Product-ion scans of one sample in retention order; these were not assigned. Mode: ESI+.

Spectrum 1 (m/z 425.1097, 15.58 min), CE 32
80.947 (int. 4); 125.156 (int. 2); 184.075 (int. 3); 256.001 (int. 4); 264.268 (int. 2); 281.135 (int. 4); 365.192 (int. 19); 425.106 (int. 100)

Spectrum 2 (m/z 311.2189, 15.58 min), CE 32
54.918 (int. 31); 69.070 (int. 36); 73.048 (int. 39); 80.948 (int. 74); 142.941 (int. 50); 151.150 (int. 34); 190.878 (int. 31); 225.043 (int. 100); 241.037 (int. 51); 280.165 (int. 33)

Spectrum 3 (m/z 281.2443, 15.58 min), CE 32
67.055 (int. 14); 80.948 (int. 13); 81.070 (int. 14); 95.086 (int. 20); 121.101 (int. 12); 135.118 (int. 12); 165.092 (int. 17); 180.889 (int. 18); 208.885 (int. 17); 215.956 (int. 12)
226.889 (int. 16); 238.895 (int. 13); 271.982 (int. 13); 281.247 (int. 100)

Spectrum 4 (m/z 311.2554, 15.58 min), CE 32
57.070 (int. 34); 73.047 (int. 50); 80.947 (int. 63); 82.944 (int. 52); 95.085 (int. 69); 107.053 (int. 42); 109.100 (int. 32); 225.043 (int. 100); 241.038 (int. 41); 296.914 (int. 38)

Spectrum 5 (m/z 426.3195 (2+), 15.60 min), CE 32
80.948 (int. 3); 86.096 (int. 8); 129.526 (int. 6); 162.946 (int. 10); 180.958 (int. 12); 184.073 (int. 10); 198.969 (int. 7); 240.031 (int. 7); 264.268 (int. 17); 265.272 (int. 4)
417.315 (int. 28); 417.817 (int. 11); 426.322 (int. 100); 528.315 (int. 3)

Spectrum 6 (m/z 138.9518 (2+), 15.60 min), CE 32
57.060 (int. 85); 132.027 (int. 100)

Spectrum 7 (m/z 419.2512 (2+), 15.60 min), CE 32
71.085 (int. 4); 80.948 (int. 2); 85.101 (int. 3); 107.049 (int. 49); 149.023 (int. 1); 149.059 (int. 11); 167.070 (int. 1); 329.517 (int. 1); 390.940 (int. 1); 409.822 (int. 2)
419.257 (int. 100); 742.034 (int. 2); 815.514 (int. 10); 816.497 (int. 4)

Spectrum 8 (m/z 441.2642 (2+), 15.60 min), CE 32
68.670 (int. 1); 80.948 (int. 3); 100.849 (int. 1); 184.074 (int. 2); 216.262 (int. 1); 425.298 (int. 1); 441.270 (int. 100); 568.044 (int. 1); 773.417 (int. 1); 859.534 (int. 10)
860.522 (int. 4)

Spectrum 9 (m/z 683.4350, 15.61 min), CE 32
75.933 (int. 3); 80.948 (int. 6); 112.890 (int. 3); 155.069 (int. 5); 210.803 (int. 4); 302.796 (int. 6); 494.430 (int. 3); 518.987 (int. 3); 584.375 (int. 3); 597.316 (int. 5)
647.141 (int. 3); 683.433 (int. 100)

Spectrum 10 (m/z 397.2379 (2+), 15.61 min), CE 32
69.025 (int. 4); 79.007 (int. 5); 80.948 (int. 14); 130.629 (int. 4); 156.697 (int. 4); 215.523 (int. 4); 397.236 (int. 100); 685.389 (int. 5); 771.483 (int. 18); 772.488 (int. 8)

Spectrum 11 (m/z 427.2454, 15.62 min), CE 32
80.948 (int. 8); 86.096 (int. 14); 162.947 (int. 19); 180.957 (int. 22); 184.073 (int. 16); 198.967 (int. 20); 240.030 (int. 10); 264.269 (int. 26); 265.271 (int. 9); 308.294 (int. 26)
315.121 (int. 7); 417.815 (int. 39); 418.314 (int. 7); 427.245 (int. 100)

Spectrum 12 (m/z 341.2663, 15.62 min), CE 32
57.070 (int. 1); 73.047 (int. 1); 80.948 (int. 1); 95.085 (int. 1); 324.957 (int. 1); 341.267 (int. 100)

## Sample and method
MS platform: Thermo Q Exactive HF-X Orbitrap
Sample: run type: pooled QC; chromatography: Reversed phase; Acquity UPLC HSS T3 C18 (100 x 2.1mm, 1.8um); material: Seminal plasma
Project: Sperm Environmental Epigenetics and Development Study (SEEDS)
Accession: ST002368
